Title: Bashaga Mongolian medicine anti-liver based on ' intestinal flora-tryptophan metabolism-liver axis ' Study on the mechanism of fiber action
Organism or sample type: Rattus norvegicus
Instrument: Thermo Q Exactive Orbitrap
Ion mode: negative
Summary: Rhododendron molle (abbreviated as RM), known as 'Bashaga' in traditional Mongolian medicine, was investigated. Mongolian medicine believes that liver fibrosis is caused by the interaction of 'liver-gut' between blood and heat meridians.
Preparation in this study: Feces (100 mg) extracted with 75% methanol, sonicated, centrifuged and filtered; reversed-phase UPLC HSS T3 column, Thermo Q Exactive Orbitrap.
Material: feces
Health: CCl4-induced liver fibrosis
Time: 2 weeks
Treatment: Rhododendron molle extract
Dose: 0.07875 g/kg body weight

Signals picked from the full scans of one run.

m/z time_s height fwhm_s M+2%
502.2938 463 2.4e5 9 -
699.3802 463 2.3e5 11 -
491.3379 463 2.1e5 13 -
201.8013 463 2.1e5 57 -
582.2357 463 2.0e5 9 -
222.8293 463 2.0e5 48 -
224.8264 463 1.7e5 57 -
411.1473 463 1.6e5 9 -
510.2368 463 1.5e5 9 -
436.0874 463 1.5e5 9 -
588.2535 463 1.5e5 9 -
354.1502 463 1.4e5 9 -
620.1906 463 1.3e5 9 -
519.2420 463 1.2e5 9 -
193.8148 463 8.7e4 52 -
390.1271 463 7.2e4 15 -
178.8331 463 7.0e4 33 -
705.4340 463 6.5e4 22 -
176.8360 463 6.5e4 28 -
195.1383 463 6.3e4 41 -
178.8423 463 5.4e4 22 -
952.5905 463 4.9e4 35 -
175.9585 463 4.5e4 48 -
328.0521 463 4.4e4 17 -
332.1741 463 4.1e4 48 -
525.3793 463 3.6e4 28 -
523.2730 463 3.3e4 13 -
333.2048 465 5.2e5 9 -
725.3956 465 2.4e5 9 -
564.3328 465 2.1e5 9 -
573.3790 465 1.7e5 9 -
482.3564 465 1.2e5 13 -
158.9775 465 9.9e4 72 -
587.3227 465 8.9e4 9 -
164.9263 465 6.0e4 44 -
452.3065 465 5.4e4 26 -
535.3639 465 4.5e4 26 -
481.2986 465 4.2e4 13 -
190.0138 465 3.4e4 76 -
136.8710 465 3.2e4 31 -
279.2328 467 3.8e5 9 -
323.2227 467 2.3e5 11 -
475.3064 467 1.7e5 11 -
299.2226 467 7.3e4 9 -
598.3351 467 4.3e4 13 -
176.0344 467 3.7e4 39 -
251.2015 467 3.3e4 9 -
270.2074 469 4.2e5 11 -
493.3170 469 1.5e5 11 -
580.3274 469 1.1e5 20 -
298.2386 469 1.0e5 9 -
445.3324 469 7.7e4 22 -
247.8922 469 6.5e4 61 -
240.9017 469 6.3e4 52 -
406.1216 469 5.1e4 15 -
569.4055 469 4.8e4 13 -
506.3561 469 3.4e4 15 -
454.3256 469 3.1e4 28 -
178.9481 469 2.6e4 22 -
608.3178 471 3.5e5 9 -
530.3018 471 3.2e5 9 -
499.2736 471 2.0e5 20 -
612.2601 471 1.9e5 9 -
351.2541 471 1.3e5 15 -
663.4105 471 1.1e5 13 -
336.8586 471 1.0e5 61 -
640.2550 471 1.0e5 9 -
532.2987 471 9.0e4 7 -
463.3792 471 7.2e4 15 -
136.9086 471 6.5e4 41 -
511.3090 471 5.9e4 37 -
210.9493 471 5.0e4 46 -
304.9142 471 3.6e4 44 -
229.8739 471 3.3e4 24 -
511.2727 471 2.9e4 33 -
443.2473 471 2.8e4 17 -
297.8269 471 2.7e4 11 -
480.3099 474 3.6e5 9 -
623.3245 474 2.9e5 11 -
257.8190 474 2.0e5 83 -
469.2966 474 1.9e5 9 -
221.8419 474 1.5e5 52 -
157.8619 474 6.9e4 35 -
534.1165 474 4.1e4 9 -
175.9678 474 4.0e4 18 -
489.2858 474 2.6e4 13 -
291.1965 476 2.1e5 9 -
315.2542 476 1.2e5 15 -
439.2853 476 1.0e5 9 -
217.8650 476 9.9e4 33 -
505.3173 476 5.8e4 31 -
468.2810 476 5.6e4 20 -
275.9059 476 3.8e4 93 -
445.2960 476 3.6e4 18 -
337.8766 476 3.5e4 39 -
388.8742 476 2.9e4 24 -
223.8390 476 2.6e4 20 -
523.3116 478 4.5e5 9 -
255.8219 478 2.2e5 83 -
219.8448 478 2.0e5 54 -
453.3010 478 1.7e5 13 -
507.3325 478 1.4e5 20 -
659.5096 478 1.2e5 24 -
267.1966 478 6.6e4 9 -
257.2120 478 4.8e4 35 -
159.8590 478 3.7e4 31 -
507.2780 478 3.5e4 24 -
566.3462 480 3.4e5 11 -
205.8390 480 2.3e5 50 -
207.8361 480 2.0e5 59 -
517.3147 480 1.9e5 9 -
950.5809 480 1.9e5 22 -
125.8719 480 1.7e5 61 -
420.0926 480 1.2e5 9 -
127.8690 480 1.2e5 46 -
549.2523 480 8.5e4 9 -
209.8332 480 6.6e4 48 -
581.3316 480 6.4e4 18 -
163.8459 480 6.3e4 74 -
456.0695 480 4.9e4 13 -
303.1999 480 4.3e4 9 -
522.3306 480 4.2e4 46 -
259.9336 480 3.1e4 50 -
180.8987 482 9.5e4 104 -
307.8559 482 5.9e4 52 -
251.1651 482 5.6e4 7 -
535.3102 482 5.4e4 26 -
478.3253 482 4.9e4 67 -
192.9581 482 4.1e4 65 -
242.8872 482 3.4e4 24 -
121.9428 482 2.8e4 22 -
561.3268 485 1.3e5 7 -
557.4420 485 1.1e5 9 -
540.3539 485 7.7e4 19 -
486.3312 485 7.5e4 13 -
441.2674 485 7.3e4 9 -
551.3009 485 6.9e4 11 -
441.1928 485 5.5e4 18 -
605.3140 485 5.2e4 9 -
425.2700 485 4.9e4 11 -
869.4924 485 4.7e4 61 -
159.8858 485 4.3e4 54 -
557.2731 485 4.1e4 9 -
508.3555 485 3.7e4 48 -
194.9235 485 3.7e4 13 -
417.2647 485 3.0e4 15 -
501.3221 487 3.5e5 9 -
433.3322 487 3.2e5 11 -
576.3329 487 2.8e5 9 -
616.1581 487 2.7e5 9 -
469.3321 487 2.6e5 9 -
618.1539 487 2.3e5 7 -
601.2469 487 1.9e5 9 -
546.2816 487 1.3e5 9 -
540.2972 487 1.1e5 17 -
453.3220 487 1.1e5 39 -
578.2186 487 8.3e4 9 -
343.2488 487 7.7e4 15 -
563.2709 487 5.7e4 7 -
134.8956 487 3.8e4 22 -
725.3959 489 2.4e5 13 -
605.2766 489 1.1e5 13 -
489.3221 489 1.0e5 11 -
622.2661 489 9.1e4 9 -
443.3158 489 8.3e4 26 -
639.3951 489 6.5e4 11 -
407.2801 489 4.9e4 22 -
637.2128 489 4.0e4 9 -
338.8589 489 3.6e4 46 -
299.2590 489 3.6e4 17 -
353.2696 491 2.7e5 17 -
221.1542 491 2.5e5 6 -
683.3855 491 1.4e5 9 -
215.8679 491 1.4e5 33 -
655.3461 491 1.0e5 19 -
235.9257 491 8.8e4 95 -
447.3478 491 8.6e4 17 -
471.3477 491 8.1e4 17 -
513.2883 491 6.5e4 11 -
232.8583 491 5.4e4 48 -
225.8969 491 5.3e4 39 -
246.8639 491 3.9e4 24 -
494.3578 491 3.8e4 11 -
609.2135 491 3.7e4 22 -
146.0236 491 3.1e4 78 -
957.5439 491 2.9e4 24 -
335.2590 493 1.9e5 9 -
525.3220 493 1.1e5 13 -
577.2756 493 6.5e4 28 -
515.3037 493 5.2e4 11 -
452.3465 493 4.7e4 13 -
191.1070 493 4.6e4 20 -
497.3483 493 3.4e4 33 -
509.3284 493 2.9e4 22 -
461.3273 495 2.1e5 13 -
606.1930 495 1.7e5 9 -
418.2631 495 1.6e5 9 -
489.3584 495 1.5e5 19 -
469.2966 495 1.1e5 9 -
419.2800 495 9.9e4 19 -
582.1965 495 9.8e4 13 -
485.2909 495 6.9e4 11 -
269.2122 495 5.4e4 11 -
556.3169 495 5.3e4 9 -
473.2902 495 4.1e4 28 -
138.8589 495 3.7e4 63 -
698.9100 498 3.3e5 45 38
503.3376 498 2.7e5 9 -
385.2363 498 1.5e5 9 -
568.2175 498 1.5e5 9 -
583.3363 498 1.4e5 9 -
479.1544 498 1.1e5 9 -
361.2382 498 1.1e5 9 -
634.3335 498 9.8e4 9 -
445.3321 498 9.0e4 17 -
532.9251 498 8.8e4 43 -
341.2152 498 8.5e4 9 -
431.2416 498 8.4e4 9 -
724.9094 498 8.2e4 41 -
468.2975 498 7.3e4 9 -
506.3576 498 6.9e4 19 -
465.3207 498 5.6e4 43 -
506.3242 498 5.6e4 9 -
492.1092 498 5.2e4 15 -
235.1006 498 4.0e4 15 -
389.9211 498 4.0e4 24 -
602.1785 500 5.0e5 11 86
405.3008 500 3.8e5 15 -
399.2538 500 2.8e5 6 -
373.2382 500 2.7e5 6 -
561.3272 500 2.4e5 9 -
366.2106 500 2.2e5 9 -
432.1370 500 1.8e5 24 -
321.2104 500 1.7e5 43 -
437.3122 500 1.7e5 9 -
417.3009 500 1.6e5 11 -
421.2947 500 1.5e5 6 -
449.1271 500 1.2e5 22 -
606.1699 500 1.2e5 9 -
493.3019 500 1.1e5 11 -
216.0126 500 8.5e4 179 -
543.0986 500 8.1e4 24 -
387.1394 500 7.3e4 9 -
213.8825 500 6.9e4 63 -
563.3351 500 6.1e4 41 -
169.8330 500 5.9e4 30 -
377.2702 500 5.9e4 13 -
226.9087 500 5.8e4 54 -
405.2645 500 5.8e4 9 -
234.8553 500 4.1e4 39 -
451.1245 500 3.8e4 15 -
291.1602 500 3.5e4 13 -
293.2122 502 2.7e5 22 -
524.3352 502 2.3e5 9 -
526.3515 502 1.7e5 9 -
247.1700 502 1.7e5 7 -
265.2171 502 8.9e4 15 -
655.4784 502 7.6e4 24 -
258.9157 502 6.7e4 113 -
161.8488 502 5.6e4 82 -
362.8753 502 5.4e4 102 -
182.9185 502 5.0e4 63 -
293.2487 502 4.6e4 11 -
622.4399 502 4.3e4 50 -
225.1491 502 4.0e4 17 -
535.3636 502 2.9e4 17 -
417.9161 502 2.7e4 19 -
471.3477 504 4.3e5 11 -
347.2589 504 1.7e5 13 -
596.3932 504 8.6e4 17 -
112.9979 504 3.9e4 41 -
598.2991 504 3.8e4 9 -
519.3321 504 3.5e4 26 -
519.3691 504 3.1e4 28 -
366.9396 504 3.1e4 19 -
463.3431 506 1.9e5 30 -
495.3141 506 1.5e5 15 -
469.2579 506 5.9e4 13 -
549.3794 506 5.1e4 54 -
455.2416 508 3.2e5 11 -
593.3153 508 2.5e5 15 -
439.2160 508 2.1e5 13 -
616.1587 508 2.0e5 6 -
618.1548 508 2.0e5 6 -
521.2894 508 1.8e5 11 -
331.2307 508 1.4e5 6 -
457.2960 508 8.7e4 13 -
420.1130 508 8.0e4 22 -
419.3165 508 6.8e4 17 -
551.3951 508 6.7e4 93 -
433.1402 508 5.4e4 24 -
319.2277 508 4.8e4 41 -
255.1963 511 1.7e5 9 -
439.2851 511 1.6e5 9 -
427.2012 511 1.6e5 11 -
553.3151 511 1.6e5 9 -
445.1740 511 1.4e5 13 -
538.1291 511 1.3e5 9 -
440.1501 511 1.1e5 13 -
395.1732 511 1.1e5 17 -
426.1018 511 1.0e5 22 -
333.2202 511 9.7e4 9 -
396.1605 511 9.3e4 17 -
401.1638 511 9.1e4 9 -
495.1895 511 7.9e4 9 -
396.2366 511 7.5e4 13 -
414.1582 511 7.1e4 19 -
352.1710 511 6.1e4 9 -
619.4209 511 4.7e4 67 -
338.2087 511 4.1e4 24 -
176.0344 511 2.9e4 35 -
482.1457 513 2.8e5 11 -
433.2181 513 2.8e5 11 -
607.3307 513 2.7e5 15 -
426.1713 513 2.1e5 11 -
601.4110 513 1.9e5 11 -
462.0787 513 1.8e5 11 -
465.1565 513 1.7e5 11 35
381.2051 513 1.5e5 11 -
442.1657 513 1.5e5 11 -
497.0935 513 1.5e5 11 -
438.1717 513 1.3e5 11 -
433.2958 513 1.1e5 13 -
297.2588 513 9.1e4 15 -
179.8409 513 7.9e4 26 -
177.8438 513 7.1e4 26 -
533.1434 513 6.5e4 9 -
491.3741 513 5.7e4 30 -
481.2593 513 5.7e4 15 -
434.1337 513 5.5e4 22 -
167.8357 513 5.3e4 37 -
562.2226 513 4.7e4 9 -
825.4664 513 4.1e4 26 -
154.8676 513 3.8e4 19 -
322.2135 513 3.3e4 26 -
281.1580 515 4.2e5 9 -
451.3428 515 2.8e5 11 -
267.1425 515 2.1e5 6 -
363.2211 515 2.0e5 19 16
461.3638 515 1.4e5 19 -
444.3117 515 1.3e5 11 -
513.2886 515 1.1e5 13 -
565.0800 515 6.8e4 17 -
379.2155 515 6.7e4 9 -
495.3686 515 6.2e4 9 -
338.8590 515 4.4e4 50 -
284.2231 517 3.2e5 9 -
470.3117 517 2.4e5 7 -
285.2435 517 2.2e5 13 -
483.3113 517 2.0e5 9 -
410.3274 517 1.6e5 11 -
443.2933 517 1.5e5 13 -
532.1814 517 1.4e5 7 -
453.3212 517 1.3e5 9 -
277.1443 517 1.2e5 9 -
427.2155 517 7.8e4 13 -
709.4009 517 7.7e4 9 -
331.2043 517 7.2e4 11 -
535.2678 517 6.9e4 32 -
525.3790 517 3.8e4 26 -
541.3185 517 3.6e4 22 -
116.9229 517 3.5e4 35 -
321.2433 517 3.3e4 30 -
363.2752 519 4.4e5 9 -
401.2696 519 2.7e5 7 -
337.2385 519 2.7e5 13 -
329.2155 519 5.7e4 61 -
345.2437 519 5.2e4 26 -
567.2027 519 4.6e4 17 -
781.4391 519 3.3e4 28 -
475.3276 521 3.1e5 9 -
445.2942 521 6.3e4 20 -
496.2675 521 4.8e4 11 -
116.9305 521 4.7e4 58 -
165.8935 521 4.1e4 43 -
409.2957 521 4.0e4 24 -
225.8968 521 3.2e4 26 -
564.3328 524 2.8e5 11 -
625.4684 524 2.1e5 30 -
606.1913 524 1.8e5 9 -
604.1945 524 1.8e5 9 -
568.2180 524 1.8e5 9 -
554.3459 524 1.7e5 9 -
592.3619 524 9.4e4 9 -
535.3093 524 4.9e4 20 -
157.9302 524 3.0e4 45 -
505.3536 526 1.2e5 69 -
384.1609 526 8.3e4 45 -
441.3010 526 5.0e4 11 -
194.9235 526 4.6e4 43 -
553.3731 526 4.6e4 9 -
260.9162 526 3.3e4 17 -
129.0123 526 2.8e4 35 -
170.8699 526 2.7e4 30 -
185.9254 526 2.6e4 24 -
243.1962 528 4.0e5 9 -
578.3269 528 1.3e5 6 -
163.8963 528 1.1e5 33 -
405.3008 528 9.7e4 17 -
365.2375 528 7.9e4 9 -
